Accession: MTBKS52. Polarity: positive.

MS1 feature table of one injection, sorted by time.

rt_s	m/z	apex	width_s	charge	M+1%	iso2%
4	182.980	3.3e1	6	-	-	-
5	130.020	1.1e1	4	-	-	-
5	151.950	8.4e0	5	-	-	-
5	131.970	4.1e0	7	-	-	-
6	145.926	1.6e1	5	-	-	-
6	139.027	1.6e1	5	-	-	-
6	141.017	6.1e0	4	-	-	-
7	186.958	4.6e1	4	-	-	-
7	117.928	6.1e0	4	-	-	-
7	139.970	1.7e1	6	-	-	-
8	111.027	2.7e1	7	-	-	-
8	145.977	8.1e0	5	-	-	-
8	151.978	7.1e0	4	-	-	-
8	113.036	2.0e0	3	-	-	-
8	253.876	2.0e0	6	-	-	-
10	184.985	1.7e1	9	-	-	-
10	101.046	8.8e0	6	-	-	-
10	175.055	8.1e0	4	-	-	-
10	110.023	7.1e0	3	-	-	-
10	129.047	8.0e0	4	-	-	-
12	403.830	3.0e0	5	-	-	-
13	151.960	1.1e1	5	-	-	-
13	135.964	7.1e0	4	-	-	-
13	147.064	3.0e0	4	-	-	-
14	114.973	1.1e1	7	-	-	-
14	224.004	6.1e0	3	-	-	-
15	143.967	2.4e1	4	-	-	-
15	102.099	6.1e0	7	-	-	-
16	186.962	4.8e1	3	-	-	-
16	118.944	8.1e0	4	-	-	-
16	100.924	3.0e0	4	-	-	-
16	147.064	3.0e0	4	-	-	-
18	142.962	1.3e1	8	-	-	-
18	310.864	5.1e0	4	-	-	-
18	106.991	3.0e0	4	-	-	-
18	146.980	2.2e0	3	-	-	-
18	114.087	2.0e0	6	-	-	-
19	143.953	2.1e1	4	-	-	-
19	158.014	1.8e1	4	-	-	-
19	114.973	1.1e1	7	-	-	-
